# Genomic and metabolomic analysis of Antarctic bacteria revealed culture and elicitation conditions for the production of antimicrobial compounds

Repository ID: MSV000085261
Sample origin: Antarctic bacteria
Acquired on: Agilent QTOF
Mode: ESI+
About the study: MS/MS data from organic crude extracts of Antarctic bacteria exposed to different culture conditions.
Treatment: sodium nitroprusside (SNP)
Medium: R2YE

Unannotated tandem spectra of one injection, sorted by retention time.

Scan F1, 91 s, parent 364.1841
[58.0386, 228] [59.0210, 85] [59.0411, 42] [84.0141, 82] [86.0658, 73] [103.0532, 56] [112.0442, 104] [112.0633, 40] [113.0832, 52] [126.0566, 65] [128.0755, 94] [129.0717, 133] [136.9876, 266] [137.9929, 85] [145.0992, 1000] [146.0977, 57] [154.0526, 88] [155.0801, 75] [171.0747, 81] [171.1154, 425] [182.0487, 51] [184.1142, 62] [192.0284, 192] [193.0338, 105] [194.0451, 87] [211.1110, 61] [214.0841, 52] [220.0218, 79] [228.1367, 372] [229.1292, 68] [261.0390, 61] [278.0977, 46] [294.1170, 41] [305.1094, 80] [320.1208, 90] [322.1374, 125]

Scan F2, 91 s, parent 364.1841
[54.9919, 42] [56.0228, 204] [57.0074, 119] [58.0391, 278] [59.0210, 88] [59.0385, 36] [69.0433, 296] [70.0352, 45] [72.0163, 203] [81.0029, 74] [84.0138, 239] [84.0504, 73] [86.0658, 466] [87.0382, 50] [108.0476, 74] [108.9950, 88] [110.0627, 47] [112.0792, 98] [126.0583, 52] [128.0722, 152] [129.0708, 167] [136.0072, 77] [136.9906, 1000] [137.9931, 118] [138.0742, 52] [138.9935, 48] [142.0854, 45] [145.0991, 391] [146.1054, 43] [152.0691, 70] [164.0349, 50] [165.0729, 49] [171.1122, 85] [172.1139, 50] [337.0212, 38] [357.0687, 39]

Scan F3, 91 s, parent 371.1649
[86.0650, 349] [156.0991, 627] [181.0446, 413] [213.0359, 1000] [239.1797, 327] [244.0245, 437] [249.0845, 894] [261.9955, 268] [299.0820, 171] [327.1606, 674] [341.0354, 103] [355.1274, 306]

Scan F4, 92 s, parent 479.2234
[55.0515, 17] [86.0592, 19] [136.8583, 12] [138.0515, 51] [159.0062, 15] [196.0917, 29] [197.1124, 6] [222.1180, 14] [227.0825, 16] [238.0754, 33] [239.0665, 21] [240.0766, 23] [292.1588, 51] [293.1461, 201] [294.1414, 32] [305.6661, 7] [325.1302, 12] [348.0986, 10] [362.1989, 9] [367.1569, 5] [450.1465, 6] [464.2230, 23] [464.2503, 12] [479.2257, 1000]

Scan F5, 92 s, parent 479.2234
[70.0633, 114] [84.0759, 129] [95.0700, 44] [103.0536, 101] [120.0437, 175] [137.0189, 76] [138.0535, 289] [139.0566, 68] [152.0725, 41] [178.0805, 69] [190.1182, 100] [194.0871, 50] [196.0923, 1000] [207.1448, 69] [209.0770, 38] [214.1350, 62] [225.0658, 79] [228.0790, 160] [234.0819, 53] [238.0711, 62] [246.1579, 61] [259.0941, 41] [269.0826, 117] [270.0908, 88] [277.1659, 70] [291.0156, 59] [292.1665, 54] [293.1452, 628] [294.1476, 171] [325.9349, 41] [325.9605, 93] [366.1315, 46] [367.1380, 41] [367.1596, 63] [433.2155, 39] [445.1970, 47]

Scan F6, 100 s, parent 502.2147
[100.0735, 101] [126.0900, 306] [141.1009, 101] [143.1143, 123] [144.0963, 93] [154.0876, 349] [194.0805, 392] [195.0815, 130] [196.0867, 80] [210.1586, 142] [211.1095, 123] [211.1437, 107] [228.1676, 206] [237.1189, 205] [246.1862, 67] [264.1170, 73] [274.1060, 122] [279.1391, 69] [280.1436, 75] [337.1886, 95] [346.1698, 67] [347.1715, 83] [348.1844, 62] [350.1689, 70] [364.1860, 1000] [365.1939, 203] [366.1942, 115] [367.2143, 73] [382.1925, 376] [383.1982, 59] [401.0550, 68] [419.2357, 67] [484.2065, 703] [485.2108, 242] [486.2179, 93] [502.2164, 198]

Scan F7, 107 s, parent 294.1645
[58.0663, 37] [85.0813, 77] [101.1115, 33] [111.0767, 17] [120.0790, 28] [135.0233, 68] [154.0908, 67] [158.1299, 48] [164.1010, 101] [194.0394, 42] [211.1155, 47] [212.1083, 25] [220.0525, 48] [250.1142, 37] [251.1176, 19] [259.1042, 27] [267.1149, 24] [276.1313, 173] [277.1117, 105] [277.1322, 125] [277.9650, 8] [278.1211, 15] [294.1640, 1000]

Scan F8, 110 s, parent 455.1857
[55.0202, 329] [56.0515, 161] [57.0717, 108] [84.0825, 136] [86.0939, 287] [91.0528, 176] [103.1198, 183] [112.1053, 172] [124.0271, 429] [127.0376, 389] [137.0270, 426] [138.0468, 114] [163.0126, 120] [166.9622, 184] [167.0633, 110] [177.0593, 191] [179.0660, 962] [195.0589, 1000] [210.0736, 514] [213.0724, 169] [219.0742, 299] [222.1150, 228] [224.0766, 121] [239.1409, 286] [260.0977, 140] [260.1332, 358] [265.1019, 447] [275.1003, 232] [280.0975, 416] [286.1240, 288] [294.0751, 118] [299.1190, 278] [300.1102, 259] [320.0890, 278] [322.1769, 229] [399.2216, 369]

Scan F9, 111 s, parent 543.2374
[74.0585, 65] [126.0882, 90] [144.0981, 50] [166.0900, 30] [181.0860, 119] [195.0624, 1000] [196.0665, 47] [213.0729, 281] [255.0875, 107] [267.1156, 902] [268.1287, 73] [269.1298, 85] [279.7237, 34] [281.0999, 538] [282.1025, 289] [299.1122, 947] [299.3694, 33] [300.2795, 39] [353.1472, 419] [354.1569, 98] [367.1098, 169] [367.1331, 118] [367.9403, 66] [385.1527, 152] [386.1470, 58] [387.1338, 164] [439.1974, 166] [439.8912, 54] [443.0224, 21] [471.2011, 36] [472.1782, 247] [523.9862, 61]

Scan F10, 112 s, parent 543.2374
[140.0686, 24] [145.1181, 10] [154.0793, 162] [215.1404, 64] [217.1126, 23] [263.1557, 18] [290.1429, 43] [298.0613, 36] [299.1188, 33] [334.1187, 28] [353.1668, 44] [385.1440, 45] [387.1680, 24] [390.1478, 49] [390.1982, 64] [410.2562, 14] [414.2209, 25] [423.1440, 63] [428.1071, 31] [436.2042, 15] [454.2434, 7] [482.1823, 47] [501.2235, 21] [525.2322, 14] [526.3170, 32] [527.3028, 26] [527.8411, 13] [530.2803, 31] [535.8552, 28] [543.2413, 1000]

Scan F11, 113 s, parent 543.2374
[194.0771, 41] [195.0664, 38] [213.0919, 69] [221.0801, 53] [237.1288, 45] [256.1365, 60] [267.1196, 67] [281.0934, 33] [281.1108, 29] [282.1031, 28] [295.1520, 66] [299.1127, 120] [304.1514, 149] [312.0597, 45] [345.2074, 30] [353.1489, 195] [354.1579, 28] [366.1986, 30] [380.1316, 34] [385.1481, 96] [386.1369, 58] [390.1470, 41] [390.2155, 29] [402.2507, 113] [408.2296, 62] [409.2118, 65] [414.2099, 28] [417.2731, 30] [450.2215, 59] [469.2249, 31] [471.1939, 36] [485.1966, 119] [513.1841, 94] [526.2694, 63] [529.2089, 52] [543.2343, 1000]

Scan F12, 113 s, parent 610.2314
[99.0484, 80] [133.0958, 48] [155.0719, 37] [166.0947, 48] [177.1165, 53] [192.1470, 37] [199.1496, 68] [241.1213, 34] [242.1203, 47] [246.2310, 53] [260.0751, 38] [273.0623, 73] [294.1763, 75] [301.1136, 36] [302.1369, 50] [309.8003, 42] [320.1812, 49] [362.1279, 63] [369.0557, 47] [372.1475, 51] [386.1741, 107] [390.2235, 34] [395.1834, 87] [412.1728, 42] [430.1963, 176] [432.1456, 49] [432.2029, 35] [434.2321, 159] [435.2302, 65] [456.2127, 340] [457.2081, 87] [474.2223, 696] [475.2228, 220] [476.2057, 39] [528.2556, 92] [610.2383, 1000]

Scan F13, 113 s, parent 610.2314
[68.0491, 212] [112.0735, 174] [127.0750, 134] [137.0194, 109] [140.1003, 183] [141.0903, 221] [158.1305, 213] [165.1025, 153] [175.1250, 114] [186.0975, 126] [194.0784, 375] [196.1401, 123] [202.0460, 244] [210.1597, 147] [220.0897, 95] [221.0959, 98] [222.1201, 93] [237.0836, 111] [238.0849, 105] [250.1525, 144] [260.0864, 114] [274.0925, 199] [276.1688, 338] [294.1776, 1000] [296.1841, 120] [317.1196, 95] [320.1904, 344] [338.1974, 139] [339.2075, 156] [346.1741, 174] [359.1368, 251] [387.1716, 103] [414.1936, 103] [430.1905, 664] [431.1983, 258] [474.2279, 112]

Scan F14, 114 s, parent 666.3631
[98.0606, 31] [302.1104, 11] [310.1140, 14] [326.1666, 18] [337.1056, 7] [409.1622, 15] [439.8120, 9] [487.2401, 15] [513.1290, 7] [538.2588, 11] [567.2947, 10] [626.8167, 8] [648.3814, 7] [666.3707, 1000]

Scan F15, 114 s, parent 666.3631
[170.0752, 23] [224.0587, 40] [340.1187, 18] [341.1088, 13] [405.2250, 23] [411.1720, 11] [444.2395, 21] [446.2740, 21] [447.0979, 39] [468.2263, 17] [476.2207, 16] [494.2261, 26] [499.2298, 6] [526.2773, 16] [538.2381, 57] [538.2601, 52] [539.2513, 31] [561.1926, 10] [567.2788, 11] [580.2203, 9] [593.0121, 7] [606.2371, 6] [606.2812, 16] [622.3263, 20] [630.3389, 6] [648.9277, 6] [650.1439, 10] [652.1439, 15] [666.3662, 1000]

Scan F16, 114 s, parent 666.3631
[86.0920, 167] [136.0381, 164] [224.0566, 294] [241.0323, 172] [242.2792, 167] [248.1604, 137] [250.1049, 118] [278.1761, 123] [310.0900, 205] [313.1381, 120] [314.0728, 164] [340.1102, 293] [377.1386, 117] [395.1478, 139] [407.1782, 97] [413.1716, 116] [416.2151, 283] [421.1667, 175] [439.1743, 298] [440.1743, 323] [450.2100, 129] [476.2215, 242] [494.2191, 265] [495.2189, 271] [504.2931, 152] [522.2816, 254] [538.2460, 1000] [539.2575, 117] [540.2674, 99] [549.2957, 143] [563.3326, 158] [567.2946, 397] [568.2857, 176] [648.3409, 251] [649.3540, 126] [666.3628, 832]

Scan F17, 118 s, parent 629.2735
[184.0932, 15] [281.0901, 40] [337.3711, 11] [353.1540, 32] [367.1259, 24] [395.3262, 19] [428.0776, 14] [437.7317, 6] [439.1892, 44] [439.8801, 21] [473.0346, 22] [516.2088, 14] [525.2294, 22] [525.2548, 19] [526.0074, 8] [526.2458, 21] [601.1912, 27] [629.2779, 1000]

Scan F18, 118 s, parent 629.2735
[195.0622, 448] [196.0727, 168] [213.0732, 182] [243.1196, 61] [248.1232, 52] [267.1260, 545] [268.1206, 211] [281.0997, 1000] [282.1083, 115] [299.1093, 625] [300.1179, 146] [301.1356, 120] [307.1205, 57] [335.1399, 55] [353.1580, 718] [367.1368, 233] [367.6761, 42] [368.1588, 49] [373.1476, 109] [385.1437, 384] [386.1519, 185] [387.1417, 223] [419.2234, 140] [439.1890, 439] [440.1960, 208] [471.1850, 113] [471.2095, 98] [472.1797, 153] [503.2770, 65] [525.2277, 428] [526.2283, 273] [558.4686, 69] [627.3796, 41] [629.2729, 315]

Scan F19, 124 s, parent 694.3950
[441.2209, 10] [453.1954, 13] [536.2480, 14] [545.3132, 5] [566.2913, 8] [694.4016, 1000]

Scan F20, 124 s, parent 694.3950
[340.1073, 10] [381.1935, 8] [398.2381, 8] [406.2650, 6] [453.1996, 13] [505.0228, 6] [522.2543, 7] [553.5135, 11] [566.2678, 32] [568.2776, 7] [599.4908, 11] [614.3726, 8] [676.3712, 10] [676.4338, 13] [677.3753, 6] [694.4036, 1000]

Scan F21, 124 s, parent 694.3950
[158.0643, 59] [195.0717, 44] [296.0841, 50] [310.1360, 43] [328.1603, 63] [340.1132, 244] [354.1673, 62] [391.1621, 48] [393.1517, 58] [410.1620, 53] [411.1942, 55] [435.1793, 45] [453.1927, 405] [454.2014, 112] [455.1944, 59] [468.2407, 149] [494.2044, 49] [504.2411, 68] [506.2512, 47] [522.2510, 158] [523.2568, 53] [548.2690, 50] [549.2603, 63] [563.3004, 136] [564.3040, 48] [566.2833, 751] [567.2788, 239] [581.3159, 288] [582.3141, 83] [582.3501, 90] [583.3112, 43] [584.3116, 47] [595.3298, 73] [676.3904, 145] [677.3891, 94] [694.4006, 1000]

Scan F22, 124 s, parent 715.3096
[220.1299, 6] [281.1023, 19] [353.1623, 8] [439.1886, 9] [471.1881, 20] [557.2114, 21] [577.5169, 111] [578.5009, 6] [656.3754, 8] [686.3685, 9] [686.9479, 8] [715.3158, 1000]

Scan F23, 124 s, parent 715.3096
[120.1010, 20] [213.0759, 11] [267.1155, 25] [282.2712, 11] [385.1434, 36] [398.2346, 22] [434.2245, 12] [436.2739, 17] [439.1884, 48] [453.1679, 16] [471.1781, 15] [482.3146, 14] [526.2291, 13] [557.2267, 14] [558.2147, 13] [575.5042, 29] [576.5073, 27] [577.5196, 478] [577.9688, 16] [578.4033, 16] [578.4760, 11] [578.5261, 15] [611.2701, 10] [656.3619, 17] [658.3705, 13] [687.3721, 21] [712.4840, 11] [715.3159, 1000]

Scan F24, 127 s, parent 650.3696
[551.3026, 7] [650.3774, 1000]

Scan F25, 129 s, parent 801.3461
[131.1284, 26] [254.7273, 11] [272.2598, 64] [439.1830, 8] [471.1756, 39] [471.2055, 8] [478.2257, 29] [650.3201, 9] [756.8380, 17] [785.4218, 26] [801.3526, 1000]

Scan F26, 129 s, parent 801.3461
[140.0607, 35] [160.0392, 25] [162.1131, 44] [213.0865, 27] [272.2715, 28] [273.2726, 21] [367.1227, 32] [371.1247, 26] [439.1920, 80] [453.1603, 24] [453.1971, 16] [472.1847, 9] [525.2285, 18] [525.7137, 5] [539.2037, 20] [697.3064, 22] [698.0417, 7] [801.3534, 1000]

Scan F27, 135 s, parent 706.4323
[79.1048, 19] [547.3382, 25] [646.3955, 17] [658.4307, 14] [673.2797, 17] [706.4376, 1000]

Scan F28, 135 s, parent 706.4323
[109.1002, 68] [121.0991, 112] [123.1131, 185] [151.0428, 132] [224.1240, 75] [250.0770, 103] [289.7274, 56] [294.1462, 65] [328.1441, 188] [434.2609, 120] [441.2307, 97] [462.2537, 171] [464.2628, 123] [480.2730, 464] [494.2416, 70] [547.3314, 155] [547.5721, 48] [548.3383, 83] [558.3455, 78] [563.2913, 44] [563.3592, 134] [575.3207, 87] [591.1608, 65] [593.3452, 979] [594.3555, 306] [595.2625, 58] [595.3464, 159] [597.9150, 55] [609.3895, 117] [628.3765, 75] [663.4405, 82] [676.4052, 60] [688.4202, 133] [691.5051, 47] [692.3243, 123] [706.4299, 1000]

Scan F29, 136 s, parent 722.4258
[340.1025, 78] [454.3321, 23] [534.4479, 22] [566.2744, 44] [591.3399, 14] [660.3934, 13] [692.3518, 29] [719.2386, 16] [722.4327, 1000]

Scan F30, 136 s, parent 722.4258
[157.0820, 109] [203.1348, 18] [409.2188, 8] [413.1487, 9] [430.2247, 37] [450.2678, 30] [500.0085, 23] [522.2491, 40] [566.2751, 34] [567.2866, 45] [568.2708, 24] [580.2889, 14] [649.3715, 25] [660.3850, 19] [678.4028, 57] [683.4514, 30] [704.4100, 25] [713.8239, 19] [720.5375, 41] [722.4332, 1000]

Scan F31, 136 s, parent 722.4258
[120.9665, 107] [128.0301, 237] [281.0832, 228] [308.1570, 77] [310.0903, 102] [322.0897, 77] [340.1094, 165] [354.1997, 150] [395.1289, 97] [409.2259, 127] [453.2000, 567] [454.2005, 136] [467.2482, 182] [479.2551, 279] [496.2585, 191] [497.2739, 147] [498.2339, 184] [520.2689, 234] [522.2435, 325] [536.2623, 103] [548.2785, 104] [566.2818, 580] [567.2819, 152] [581.5202, 97] [591.3550, 77] [609.3553, 589] [610.3548, 139] [611.4255, 77] [613.3264, 151] [634.1791, 101] [643.4003, 163] [661.3989, 90] [696.4247, 78] [705.4144, 131] [707.4183, 173] [722.4336, 1000]

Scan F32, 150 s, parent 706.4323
[450.2660, 5] [706.4390, 1000]

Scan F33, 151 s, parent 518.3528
[86.1071, 73] [140.0770, 67] [154.0960, 144] [155.1086, 40] [159.0927, 79] [164.0919, 59] [193.1096, 50] [197.0281, 133] [225.1346, 57] [271.2033, 67] [280.1558, 54] [293.1638, 65] [316.2712, 63] [320.2397, 26] [333.2574, 41] [334.2508, 903] [335.2475, 130] [344.2866, 51] [364.1935, 111] [378.2943, 32] [385.3340, 29] [389.3442, 23] [401.3280, 576] [402.3212, 219] [428.3398, 32] [430.1672, 25] [430.3311, 46] [431.3183, 63] [433.3036, 34] [446.3651, 43] [447.3313, 1000] [447.8894, 24] [448.3358, 408] [449.3411, 36] [474.3633, 30] [500.3586, 26]

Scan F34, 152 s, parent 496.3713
[86.1121, 116] [154.1748, 31] [181.1912, 34] [189.1469, 55] [198.2030, 94] [203.1599, 1000] [204.0075, 43] [204.1669, 122] [266.2721, 85] [285.2825, 86] [294.2675, 294] [312.2963, 57] [355.3248, 33] [425.3623, 242] [426.3562, 100] [468.3966, 702] [469.3892, 73] [469.4284, 53] [470.3971, 118] [471.4166, 143] [478.3781, 127] [481.3848, 24]

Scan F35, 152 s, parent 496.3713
[55.0756, 116] [83.1049, 245] [86.1157, 1000] [87.1169, 229] [141.1245, 185] [154.1851, 152] [157.1591, 73] [158.1401, 254] [181.1865, 89] [182.1700, 175] [203.1569, 35] [213.1772, 172] [225.2152, 285] [227.1955, 46] [234.0203, 128] [253.2188, 136] [266.2715, 377] [267.2742, 56] [270.2490, 57] [284.2883, 149] [294.2601, 320] [294.2766, 234] [295.2618, 57] [298.2872, 113] [310.2899, 125] [312.2745, 83] [326.2893, 60] [337.1348, 121] [343.1165, 158] [355.3190, 303] [356.9634, 60] [383.3133, 91] [407.3461, 31] [421.3848, 81] [468.3938, 708] [469.3985, 156]

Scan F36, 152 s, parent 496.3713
[64.9798, 41] [69.0845, 165] [71.0663, 96] [72.0971, 213] [83.1031, 46] [84.0983, 71] [85.0784, 65] [86.1172, 1000] [87.1200, 279] [97.0847, 113] [97.1207, 90] [100.1325, 135] [107.1057, 79] [109.1201, 69] [113.1334, 160] [121.1212, 85] [139.1352, 120] [140.1648, 24] [154.1846, 362] [158.1369, 203] [181.1865, 349] [183.1419, 76] [219.7630, 42] [220.7580, 184] [240.2926, 25] [250.0742, 83] [271.2253, 152] [284.2867, 169] [355.3119, 58]

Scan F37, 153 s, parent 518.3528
[110.8414, 754] [154.1053, 436] [211.1306, 449] [348.2698, 264] [364.2116, 620] [401.3251, 490] [447.3345, 487] [448.3428, 261] [500.2207, 1000] [501.2212, 846] [502.2092, 499]

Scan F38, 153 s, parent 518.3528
[108.1004, 328] [112.0586, 756] [126.1140, 601] [143.1358, 202] [154.1058, 446] [198.0632, 269] [225.1364, 415] [229.1227, 276] [316.2561, 189] [321.1813, 147] [333.2777, 104] [334.2668, 489] [337.2795, 179] [401.3349, 675] [401.3600, 446] [402.3404, 93] [447.3410, 440] [448.3434, 1000] [448.7821, 104] [501.3572, 137]

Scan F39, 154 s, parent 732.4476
[114.0889, 37] [128.0349, 17] [208.0793, 20] [354.1920, 54] [401.2635, 17] [419.2610, 23] [421.2457, 17] [424.3029, 16] [441.2201, 19] [444.2652, 15] [460.2724, 21] [461.3083, 15] [462.2596, 15] [467.2085, 27] [467.2373, 23] [488.2621, 16] [489.2722, 18] [506.2804, 65] [507.2863, 46] [520.2505, 17] [557.3413, 23] [573.3570, 20] [601.3480, 34] [619.3644, 251] [620.3732, 78] [621.3758, 43] [628.4034, 27] [671.4131, 25] [673.4111, 27] [686.4415, 16] [688.4370, 29] [702.4385, 28] [714.4469, 26] [715.4429, 16] [717.4487, 21] [732.4543, 1000]

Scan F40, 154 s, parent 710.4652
[86.0962, 32] [132.1073, 15] [173.1243, 19] [245.1786, 24] [269.1874, 18] [270.1368, 29] [282.2370, 56] [292.2404, 23] [332.2170, 15] [333.2183, 30] [334.2159, 25] [353.1819, 21] [379.2628, 39] [380.2530, 27] [403.2473, 25] [419.2455, 165] [419.7635, 11] [420.2588, 33] [421.2543, 29] [430.2723, 36] [448.2789, 15] [449.2901, 30] [466.2987, 25] [468.3085, 29] [487.2785, 19] [561.3652, 45] [562.3597, 50] [579.3714, 163] [579.4752, 8] [580.3772, 105] [581.3907, 31] [582.3666, 53] [597.4071, 8] [692.4496, 52] [693.4683, 38] [710.4698, 1000]
